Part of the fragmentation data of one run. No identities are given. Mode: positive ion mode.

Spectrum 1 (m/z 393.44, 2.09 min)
| m/z | rel. int. |
|---|---|
| 119.93 | 48 |
| 133.98 | 40 |
| 160.99 | 125 |
| 174.98 | 251 |
| 222.01 | 42 |
| 224.00 | 41 |
| 226.10 | 44 |
| 230.16 | 124 |
| 232.22 | 51 |
| 238.07 | 436 |
| 239.07 | 227 |
| 240.08 | 59 |
| 252.07 | 499 |
| 253.06 | 216 |
| 266.07 | 57 |
| 278.09 | 45 |
| 280.13 | 71 |
| 281.10 | 82 |
| 292.10 | 63 |
| 293.10 | 44 |
| 294.14 | 63 |
| 295.17 | 300 |
| 296.14 | 74 |
| 306.16 | 47 |
| 308.14 | 45 |
| 320.16 | 79 |
| 321.20 | 42 |
| 334.24 | 42 |
| 360.19 | 100 |
| 361.23 | 41 |
| 362.26 | 110 |
| 375.25 | 82 |
| 376.25 | 57 |
| 377.22 | 681 |
| 378.23 | 220 |
| 379.24 | 999 |

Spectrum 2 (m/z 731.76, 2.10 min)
| m/z | rel. int. |
|---|---|
| 246.05 | 69 |
| 319.32 | 489 |
| 320.37 | 356 |
| 401.21 | 308 |
| 402.18 | 231 |
| 411.32 | 425 |
| 412.36 | 554 |
| 413.18 | 200 |
| 445.42 | 80 |
| 453.86 | 93 |
| 475.09 | 34 |
| 518.18 | 35 |
| 519.23 | 126 |
| 520.38 | 202 |
| 529.55 | 37 |
| 530.53 | 881 |
| 535.36 | 38 |
| 541.45 | 39 |
| 612.46 | 999 |
| 613.45 | 520 |
| 614.27 | 36 |
| 647.64 | 34 |
| 655.82 | 37 |
| 671.36 | 46 |
| 687.36 | 423 |
| 688.49 | 290 |
| 712.41 | 89 |
| 713.58 | 345 |
| 714.41 | 121 |
| 718.82 | 39 |

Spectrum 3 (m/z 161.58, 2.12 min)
| m/z | rel. int. |
|---|---|
| 59.89 | 769 |
| 83.84 | 471 |
| 84.96 | 38 |
| 89.96 | 378 |
| 97.92 | 26 |
| 101.05 | 35 |
| 101.88 | 179 |
| 102.91 | 574 |
| 112.93 | 52 |
| 114.97 | 325 |
| 116.04 | 25 |
| 117.09 | 27 |
| 117.97 | 27 |
| 126.04 | 26 |
| 129.91 | 157 |
| 132.04 | 36 |
| 132.92 | 533 |
| 135.13 | 30 |
| 142.92 | 999 |
| 143.91 | 914 |
| 145.08 | 42 |
| 151.79 | 87 |

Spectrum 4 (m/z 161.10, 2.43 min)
| m/z | rel. int. |
|---|---|
| 59.95 | 259 |
| 83.89 | 428 |
| 89.87 | 325 |
| 99.96 | 47 |
| 100.99 | 154 |
| 101.91 | 97 |
| 102.91 | 146 |
| 112.94 | 89 |
| 113.95 | 537 |
| 114.92 | 244 |
| 115.97 | 64 |
| 116.87 | 34 |
| 117.97 | 120 |
| 119.01 | 39 |
| 130.03 | 120 |
| 131.93 | 556 |
| 132.89 | 443 |
| 142.00 | 78 |
| 142.92 | 999 |
| 143.99 | 443 |
| 149.41 | 30 |
| 151.38 | 36 |

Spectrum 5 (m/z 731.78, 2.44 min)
| m/z | rel. int. |
|---|---|
| 218.95 | 42 |
| 319.23 | 739 |
| 320.26 | 395 |
| 390.04 | 62 |
| 395.45 | 57 |
| 401.26 | 306 |
| 402.36 | 369 |
| 403.26 | 58 |
| 411.25 | 392 |
| 412.19 | 744 |
| 413.04 | 45 |
| 437.69 | 47 |
| 471.38 | 90 |
| 518.33 | 50 |
| 519.40 | 171 |
| 520.39 | 265 |
| 529.64 | 195 |
| 530.49 | 386 |
| 531.48 | 215 |
| 577.32 | 55 |
| 579.18 | 56 |
| 610.05 | 42 |
| 611.40 | 298 |
| 612.46 | 999 |
| 613.53 | 193 |
| 642.40 | 43 |
| 647.11 | 140 |
| 661.96 | 72 |
| 670.55 | 56 |
| 682.00 | 67 |
| 687.36 | 304 |
| 688.31 | 89 |
| 700.78 | 116 |
| 712.29 | 382 |
| 713.35 | 146 |
| 714.95 | 96 |

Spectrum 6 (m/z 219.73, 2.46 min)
| m/z | rel. int. |
|---|---|
| 101.95 | 83 |
| 117.93 | 999 |
| 118.95 | 245 |
| 149.07 | 44 |
| 158.98 | 75 |
| 160.01 | 43 |
| 173.01 | 108 |
| 177.08 | 56 |
| 191.15 | 36 |
| 200.27 | 27 |
| 201.01 | 287 |
| 202.04 | 92 |
| 203.20 | 53 |

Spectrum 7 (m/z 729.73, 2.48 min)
| m/z | rel. int. |
|---|---|
| 257.08 | 22 |
| 283.25 | 30 |
| 301.24 | 36 |
| 319.29 | 934 |
| 320.35 | 94 |
| 344.73 | 20 |
| 386.21 | 35 |
| 393.36 | 32 |
| 401.33 | 644 |
| 402.37 | 104 |
| 409.23 | 23 |
| 410.17 | 60 |
| 411.26 | 999 |
| 412.23 | 101 |
| 428.45 | 30 |
| 510.44 | 29 |
| 519.45 | 533 |
| 528.35 | 57 |
| 529.35 | 702 |
| 530.41 | 99 |
| 548.35 | 37 |
| 565.80 | 28 |
| 571.32 | 24 |
| 587.48 | 30 |
| 610.20 | 65 |
| 610.76 | 63 |
| 611.33 | 792 |
| 612.44 | 118 |
| 613.42 | 22 |
| 668.24 | 34 |
| 685.30 | 451 |
| 686.42 | 238 |
| 687.61 | 80 |
| 710.40 | 43 |
| 711.43 | 249 |
| 720.28 | 25 |

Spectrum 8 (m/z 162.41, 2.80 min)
| m/z | rel. int. |
|---|---|
| 59.96 | 999 |
| 101.94 | 296 |
| 102.97 | 760 |
| 104.96 | 39 |
| 133.13 | 36 |
| 135.08 | 66 |
| 143.95 | 42 |
| 145.01 | 70 |

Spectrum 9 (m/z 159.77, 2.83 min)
| m/z | rel. int. |
|---|---|
| 74.00 | 51 |
| 74.91 | 135 |
| 98.91 | 85 |
| 99.95 | 65 |
| 112.93 | 764 |
| 113.91 | 330 |
| 114.86 | 999 |
| 116.03 | 23 |
| 116.88 | 109 |
| 117.98 | 23 |
| 131.97 | 229 |
| 132.92 | 62 |
| 141.03 | 63 |

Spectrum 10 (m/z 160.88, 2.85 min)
| m/z | rel. int. |
|---|---|
| 60.00 | 25 |
| 73.84 | 48 |
| 83.94 | 54 |
| 99.91 | 22 |
| 100.91 | 101 |
| 112.97 | 36 |
| 113.88 | 515 |
| 115.02 | 94 |
| 116.04 | 90 |
| 118.08 | 72 |
| 130.05 | 47 |
| 130.95 | 41 |
| 131.95 | 999 |
| 132.99 | 147 |
| 142.06 | 64 |
| 142.96 | 70 |
| 143.98 | 51 |
| 151.57 | 112 |

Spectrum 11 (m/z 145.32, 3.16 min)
| m/z | rel. int. |
|---|---|
| 97.00 | 266 |
| 97.99 | 999 |
| 99.13 | 23 |
| 100.93 | 116 |
| 101.91 | 222 |
| 128.05 | 122 |
| 129.04 | 31 |

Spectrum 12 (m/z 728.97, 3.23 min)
| m/z | rel. int. |
|---|---|
| 305.23 | 48 |
| 319.22 | 965 |
| 391.41 | 25 |
| 401.34 | 527 |
| 402.13 | 24 |
| 409.20 | 836 |
| 410.29 | 107 |
| 411.36 | 46 |
| 423.22 | 24 |
| 519.51 | 47 |
| 527.51 | 744 |
| 528.67 | 76 |
| 586.30 | 76 |
| 609.41 | 999 |
| 610.39 | 113 |
| 611.45 | 50 |
| 684.27 | 903 |
| 685.39 | 364 |
| 686.27 | 70 |
| 709.67 | 81 |
| 710.47 | 80 |

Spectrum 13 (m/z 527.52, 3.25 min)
| m/z | rel. int. |
|---|---|
| 201.09 | 999 |
| 310.18 | 53 |
| 409.45 | 782 |
| 410.05 | 171 |
| 424.38 | 432 |

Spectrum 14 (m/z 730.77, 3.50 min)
| m/z | rel. int. |
|---|---|
| 283.19 | 23 |
| 305.33 | 35 |
| 319.31 | 724 |
| 320.29 | 140 |
| 321.29 | 23 |
| 395.32 | 99 |
| 401.21 | 438 |
| 402.29 | 231 |
| 403.26 | 23 |
| 411.25 | 599 |
| 412.26 | 373 |
| 413.24 | 97 |
| 519.43 | 302 |
| 520.46 | 79 |
| 529.40 | 386 |
| 530.51 | 284 |
| 531.50 | 157 |
| 589.35 | 112 |
| 590.35 | 25 |
| 611.34 | 509 |
| 612.42 | 386 |
| 613.34 | 209 |
| 686.31 | 161 |
| 687.35 | 999 |
| 688.34 | 479 |
| 711.69 | 22 |
| 712.51 | 139 |
| 713.25 | 66 |
| 713.76 | 60 |

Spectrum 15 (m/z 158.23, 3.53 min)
| m/z | rel. int. |
|---|---|
| 71.02 | 27 |
| 73.05 | 39 |
| 74.13 | 258 |
| 75.12 | 106 |
| 97.03 | 36 |
| 98.06 | 29 |
| 99.05 | 96 |
| 111.23 | 20 |
| 112.10 | 363 |
| 113.12 | 999 |
| 114.13 | 884 |
| 130.85 | 38 |
| 131.83 | 69 |

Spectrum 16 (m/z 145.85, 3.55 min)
| m/z | rel. int. |
|---|---|
| 85.92 | 73 |
| 96.95 | 258 |
| 97.86 | 24 |
| 99.00 | 116 |
| 103.05 | 28 |
| 127.94 | 999 |
| 129.00 | 57 |
| 134.00 | 39 |

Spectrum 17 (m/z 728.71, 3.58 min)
| m/z | rel. int. |
|---|---|
| 283.16 | 42 |
| 319.30 | 999 |
| 329.27 | 26 |
| 401.26 | 658 |
| 402.18 | 27 |
| 409.36 | 55 |
| 410.18 | 32 |
| 411.24 | 889 |
| 425.31 | 26 |
| 461.49 | 31 |
| 519.46 | 397 |
| 527.33 | 55 |
| 528.55 | 48 |
| 529.36 | 539 |
| 587.30 | 62 |
| 588.18 | 53 |
| 609.48 | 80 |
| 610.29 | 45 |
| 611.34 | 733 |
| 625.54 | 24 |
| 684.47 | 108 |
| 685.36 | 799 |
| 686.41 | 433 |
| 711.38 | 194 |

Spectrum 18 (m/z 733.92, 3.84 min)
| m/z | rel. int. |
|---|---|
| 268.50 | 120 |
| 303.23 | 204 |
| 319.28 | 352 |
| 320.25 | 469 |
| 391.95 | 127 |
| 396.32 | 170 |
| 401.33 | 283 |
| 402.27 | 578 |
| 414.39 | 568 |
| 476.72 | 125 |
| 477.36 | 162 |
| 496.35 | 180 |
| 503.65 | 184 |
| 505.44 | 215 |
| 513.60 | 161 |
| 517.45 | 256 |
| 520.46 | 200 |
| 529.18 | 143 |
| 531.55 | 498 |
| 532.48 | 218 |
| 535.50 | 178 |
| 537.41 | 135 |
| 571.63 | 135 |
| 585.50 | 144 |
| 586.37 | 172 |
| 608.19 | 148 |
| 614.43 | 704 |
| 624.61 | 350 |
| 649.36 | 291 |
| 658.69 | 172 |
| 662.36 | 228 |
| 689.35 | 999 |
| 690.33 | 202 |
| 714.40 | 629 |
| 716.24 | 515 |
| 717.62 | 208 |

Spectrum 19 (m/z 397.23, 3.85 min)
| m/z | rel. int. |
|---|---|
| 120.97 | 21 |
| 161.04 | 25 |
| 161.96 | 24 |
| 163.08 | 28 |
| 175.06 | 22 |
| 176.03 | 26 |
| 220.26 | 21 |
| 233.16 | 30 |
| 234.16 | 21 |
| 238.04 | 54 |
| 239.11 | 166 |
| 240.05 | 204 |
| 241.09 | 102 |
| 252.08 | 33 |
| 253.02 | 107 |
| 254.05 | 182 |
| 255.08 | 44 |
| 310.22 | 23 |
| 338.20 | 28 |
| 352.29 | 20 |
| 364.26 | 89 |
| 365.30 | 34 |
| 378.20 | 28 |
| 379.27 | 123 |
| 380.28 | 121 |
| 381.24 | 999 |
| 382.27 | 123 |

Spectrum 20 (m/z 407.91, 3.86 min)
| m/z | rel. int. |
|---|---|
| 161.08 | 88 |
| 163.09 | 85 |
| 175.05 | 125 |
| 226.11 | 42 |
| 232.18 | 37 |
| 238.10 | 257 |
| 239.03 | 166 |
| 240.12 | 89 |
| 245.18 | 33 |
| 246.16 | 86 |
| 252.16 | 196 |
| 253.20 | 158 |
| 254.20 | 48 |
| 266.11 | 49 |
| 269.18 | 46 |
| 292.22 | 76 |
| 294.23 | 47 |
| 295.09 | 38 |
| 308.29 | 40 |
| 310.28 | 86 |
| 323.20 | 40 |
| 336.20 | 55 |
| 349.35 | 37 |
| 350.30 | 73 |
| 351.27 | 50 |
| 375.26 | 139 |
| 376.37 | 420 |
| 377.35 | 37 |
| 378.33 | 34 |
| 379.30 | 94 |
| 380.38 | 49 |
| 389.33 | 73 |
| 390.27 | 150 |
| 391.20 | 150 |
| 392.20 | 561 |
| 393.31 | 999 |

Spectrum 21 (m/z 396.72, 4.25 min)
| m/z | rel. int. |
|---|---|
| 120.14 | 41 |
| 121.15 | 21 |
| 134.21 | 20 |
| 161.20 | 62 |
| 162.20 | 44 |
| 175.16 | 41 |
| 176.19 | 34 |
| 219.35 | 31 |
| 220.32 | 28 |
| 222.26 | 30 |
| 223.26 | 33 |
| 224.28 | 21 |
| 232.34 | 29 |
| 233.38 | 50 |
| 238.33 | 211 |
| 239.24 | 463 |
| 240.16 | 183 |
| 241.19 | 30 |
| 252.23 | 118 |
| 253.22 | 236 |
| 254.23 | 113 |
| 281.27 | 24 |
| 309.32 | 31 |
| 337.30 | 38 |
| 351.39 | 20 |
| 363.36 | 125 |
| 364.32 | 33 |
| 378.38 | 107 |
| 379.46 | 117 |
| 380.40 | 999 |
| 381.25 | 156 |

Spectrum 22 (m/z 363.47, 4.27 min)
| m/z | rel. int. |
|---|---|
| 145.03 | 49 |
| 145.79 | 39 |
| 181.03 | 81 |
| 184.12 | 48 |
| 185.11 | 79 |
| 196.04 | 59 |
| 206.96 | 45 |
| 208.04 | 40 |
| 209.27 | 50 |
| 210.11 | 67 |
| 211.26 | 55 |
| 219.10 | 43 |
| 220.05 | 40 |
| 220.99 | 701 |
| 222.01 | 999 |
| 223.05 | 839 |
| 224.05 | 126 |
| 225.04 | 87 |
| 235.02 | 118 |
| 235.99 | 325 |
| 237.09 | 254 |
| 248.40 | 42 |
| 249.10 | 57 |
| 250.11 | 114 |
| 251.15 | 88 |
| 263.14 | 120 |
| 264.21 | 58 |
| 265.09 | 36 |
| 276.96 | 62 |
| 279.18 | 40 |
| 293.35 | 38 |
| 296.26 | 127 |
| 307.10 | 52 |
| 322.41 | 64 |
| 335.98 | 39 |
| 346.22 | 184 |

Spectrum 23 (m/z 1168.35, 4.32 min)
| m/z | rel. int. |
|---|---|
| 868.50 | 23 |
| 1024.35 | 175 |
| 1025.43 | 52 |
| 1049.80 | 33 |
| 1050.41 | 999 |
| 1051.40 | 232 |
| 1052.42 | 45 |
| 1077.40 | 60 |
| 1078.40 | 23 |
| 1110.47 | 49 |
| 1131.41 | 149 |
| 1132.49 | 60 |
| 1149.18 | 25 |
| 1150.22 | 100 |
| 1151.54 | 37 |

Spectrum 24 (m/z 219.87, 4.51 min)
| m/z | rel. int. |
|---|---|
| 101.91 | 41 |
| 116.96 | 188 |
| 117.98 | 999 |
| 119.06 | 91 |
| 132.93 | 148 |
| 160.09 | 89 |
| 176.07 | 387 |
| 177.09 | 39 |
| 201.11 | 165 |
| 202.13 | 78 |

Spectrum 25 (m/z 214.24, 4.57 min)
| m/z | rel. int. |
|---|---|
| 74.14 | 25 |
| 139.91 | 563 |
| 141.05 | 121 |
| 153.27 | 22 |
| 153.92 | 999 |
| 154.98 | 141 |
| 197.12 | 50 |
| 200.18 | 30 |

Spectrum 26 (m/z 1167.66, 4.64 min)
| m/z | rel. int. |
|---|---|
| 785.46 | 23 |
| 868.28 | 27 |
| 1024.41 | 218 |
| 1025.55 | 57 |
| 1050.35 | 999 |
| 1051.39 | 288 |
| 1067.63 | 21 |
| 1077.44 | 61 |
| 1110.34 | 51 |
| 1131.43 | 159 |
| 1132.45 | 60 |
| 1149.41 | 28 |
| 1150.29 | 87 |

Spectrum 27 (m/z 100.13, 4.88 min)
| m/z | rel. int. |
|---|---|
| 54.91 | 24 |
| 56.82 | 25 |
| 70.82 | 447 |
| 71.92 | 59 |
| 80.84 | 999 |
| 81.92 | 198 |
| 82.92 | 225 |

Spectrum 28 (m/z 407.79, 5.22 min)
| m/z | rel. int. |
|---|---|
| 161.05 | 140 |
| 174.07 | 69 |
| 175.08 | 378 |
| 222.02 | 70 |
| 226.16 | 88 |
| 238.02 | 447 |
| 239.14 | 269 |
| 240.22 | 82 |
| 244.31 | 188 |
| 252.03 | 553 |
| 253.22 | 349 |
| 266.14 | 107 |
| 280.23 | 95 |
| 292.21 | 104 |
| 294.26 | 100 |
| 295.18 | 83 |
| 306.20 | 139 |
| 309.18 | 336 |
| 310.22 | 102 |
| 320.31 | 72 |
| 321.33 | 80 |
| 334.28 | 71 |
| 335.23 | 93 |
| 349.24 | 76 |
| 351.16 | 77 |
| 364.32 | 78 |
| 374.34 | 188 |
| 375.35 | 209 |
| 376.36 | 267 |
| 378.36 | 100 |
| 379.30 | 127 |
| 389.30 | 204 |
| 390.22 | 253 |
| 391.25 | 999 |
| 392.25 | 740 |
| 393.29 | 467 |

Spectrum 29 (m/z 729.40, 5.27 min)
| m/z | rel. int. |
|---|---|
| 283.32 | 36 |
| 319.16 | 999 |
| 320.30 | 185 |
| 401.17 | 657 |
| 402.28 | 143 |
| 411.30 | 842 |
| 412.22 | 336 |
| 519.41 | 232 |
| 529.50 | 604 |
| 530.54 | 304 |
| 611.36 | 808 |
| 612.44 | 293 |
| 685.33 | 199 |
| 686.30 | 177 |
| 687.42 | 417 |
| 711.48 | 153 |
| 712.57 | 165 |

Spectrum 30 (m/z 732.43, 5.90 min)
| m/z | rel. int. |
|---|---|
| 319.25 | 694 |
| 320.37 | 238 |
| 321.31 | 68 |
| 331.55 | 30 |
| 395.29 | 201 |
| 396.36 | 24 |
| 401.38 | 461 |
| 402.26 | 316 |
| 403.37 | 102 |
| 411.32 | 166 |
| 412.24 | 417 |
| 413.31 | 292 |
| 414.09 | 26 |
| 485.36 | 24 |
| 503.36 | 29 |
| 519.48 | 369 |
| 520.59 | 61 |
| 521.55 | 34 |
| 529.36 | 29 |
| 530.55 | 26 |
| 531.43 | 679 |
| 532.55 | 26 |
| 600.27 | 29 |
| 612.46 | 199 |
| 613.42 | 999 |
| 614.43 | 497 |
| 688.43 | 343 |
| 713.66 | 236 |

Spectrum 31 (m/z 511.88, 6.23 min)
| m/z | rel. int. |
|---|---|
| 392.33 | 206 |
| 393.27 | 872 |
| 394.25 | 999 |
| 395.32 | 108 |

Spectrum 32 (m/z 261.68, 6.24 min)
| m/z | rel. int. |
|---|---|
| 85.96 | 49 |
| 108.05 | 48 |
| 118.00 | 970 |
| 119.03 | 999 |
| 132.09 | 618 |
| 135.98 | 204 |
| 149.00 | 153 |
| 161.11 | 264 |
| 163.04 | 47 |
| 164.04 | 46 |
| 203.04 | 46 |
| 217.11 | 188 |
| 218.36 | 73 |
| 233.22 | 230 |
| 243.11 | 718 |
| 244.18 | 322 |
| 245.32 | 98 |

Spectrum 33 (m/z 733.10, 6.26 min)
| m/z | rel. int. |
|---|---|
| 319.36 | 424 |
| 320.31 | 699 |
| 361.27 | 54 |
| 385.18 | 49 |
| 390.06 | 454 |
| 395.36 | 57 |
| 401.24 | 417 |
| 411.42 | 120 |
| 413.19 | 283 |
| 414.32 | 104 |
| 486.12 | 147 |
| 503.27 | 53 |
| 504.18 | 69 |
| 520.28 | 182 |
| 525.09 | 76 |
| 531.54 | 427 |
| 532.51 | 123 |
| 613.39 | 999 |
| 614.36 | 189 |
| 615.33 | 786 |
| 620.45 | 50 |
| 713.53 | 672 |
| 715.41 | 117 |
| 716.55 | 50 |

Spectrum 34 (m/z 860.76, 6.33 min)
| m/z | rel. int. |
|---|---|
| 392.31 | 255 |
| 393.29 | 52 |
| 394.41 | 85 |
| 395.27 | 27 |
| 742.63 | 114 |
| 743.50 | 999 |

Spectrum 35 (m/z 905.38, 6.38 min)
| m/z | rel. int. |
|---|---|
| 318.91 | 50 |
| 506.09 | 54 |
| 561.91 | 57 |
| 566.00 | 65 |
| 584.03 | 159 |
| 627.95 | 156 |
| 636.73 | 46 |
| 662.27 | 49 |
| 675.27 | 52 |
| 675.96 | 136 |
| 697.78 | 109 |
| 699.09 | 190 |
| 710.13 | 122 |
| 719.03 | 469 |
| 720.01 | 461 |
| 720.91 | 56 |
| 724.13 | 139 |
| 757.13 | 475 |
| 758.08 | 236 |
| 783.82 | 47 |
| 787.18 | 56 |
| 828.69 | 113 |
| 830.91 | 239 |
| 861.09 | 51 |
| 868.23 | 99 |
| 886.08 | 999 |
| 887.04 | 698 |
| 887.96 | 93 |

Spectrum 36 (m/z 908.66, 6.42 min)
| m/z | rel. int. |
|---|---|
| 493.92 | 999 |
| 494.90 | 71 |
| 628.99 | 42 |
| 665.95 | 23 |
| 668.08 | 30 |
| 679.19 | 38 |
| 680.05 | 32 |
| 683.95 | 23 |
| 685.77 | 824 |
| 686.74 | 182 |
| 702.07 | 37 |
| 705.14 | 24 |
| 711.16 | 27 |
| 723.18 | 67 |
| 724.26 | 36 |
| 725.13 | 24 |
| 748.96 | 24 |
| 756.87 | 30 |
| 760.18 | 30 |
| 761.11 | 115 |
| 761.98 | 89 |
| 775.84 | 115 |
| 779.05 | 25 |
| 790.04 | 240 |
| 791.01 | 309 |
| 791.91 | 115 |
| 822.87 | 47 |
| 823.98 | 74 |
| 825.01 | 38 |
| 835.05 | 138 |
| 860.64 | 31 |
| 861.90 | 137 |
| 889.96 | 69 |
| 890.50 | 26 |
| 891.00 | 36 |
| 891.54 | 57 |

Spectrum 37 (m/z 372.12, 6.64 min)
| m/z | rel. int. |
|---|---|
| 117.95 | 227 |
| 254.23 | 999 |
| 255.13 | 103 |

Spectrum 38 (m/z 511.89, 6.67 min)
| m/z | rel. int. |
|---|---|
| 365.19 | 38 |
| 392.28 | 189 |
| 393.26 | 999 |
| 394.30 | 870 |
| 395.26 | 59 |
| 493.30 | 31 |
| 494.29 | 43 |
| 495.40 | 33 |

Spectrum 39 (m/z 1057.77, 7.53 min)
| m/z | rel. int. |
|---|---|
| 392.04 | 135 |
| 394.36 | 75 |
| 442.09 | 65 |
| 643.14 | 119 |
| 644.14 | 275 |
| 674.27 | 50 |
| 712.82 | 59 |
| 716.82 | 58 |
| 766.45 | 50 |
| 808.05 | 119 |
| 885.45 | 55 |
| 887.33 | 301 |
| 889.82 | 65 |
| 896.14 | 102 |
| 909.96 | 999 |
| 910.64 | 212 |
| 911.20 | 401 |
| 912.09 | 80 |
| 929.22 | 111 |
| 936.67 | 141 |
| 938.96 | 111 |
| 939.64 | 218 |
| 940.73 | 170 |
| 941.45 | 50 |
| 972.04 | 114 |
| 983.64 | 50 |
| 992.14 | 110 |
| 992.86 | 194 |
| 996.91 | 297 |
| 998.18 | 52 |
| 1021.13 | 122 |
| 1037.64 | 50 |
| 1038.27 | 438 |
| 1038.93 | 711 |

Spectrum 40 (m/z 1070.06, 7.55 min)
| m/z | rel. int. |
|---|---|
| 655.86 | 85 |
| 656.82 | 38 |
| 885.91 | 43 |
| 899.73 | 40 |
| 920.22 | 87 |
| 922.13 | 124 |
| 927.55 | 39 |
| 945.85 | 93 |
| 949.96 | 122 |
| 951.86 | 78 |
| 953.18 | 40 |
| 956.73 | 37 |
| 960.45 | 43 |
| 975.32 | 120 |
| 994.95 | 86 |
| 995.68 | 77 |
| 996.58 | 327 |
| 1032.87 | 85 |
| 1034.03 | 128 |
| 1039.59 | 81 |
| 1052.13 | 999 |
| 1052.99 | 232 |

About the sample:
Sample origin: Streptomyces coelicolor
Acquired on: LTQ FT
Preparation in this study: nanoDESI-MS directly from colonies on agar; polar and non-polar extraction solvents; LTQ FT instrument.
Run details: treatment: HYM signaling metabolite; material: colony on agar
Project: Streptomyces coelicolor vs. bacterial signaling molecules
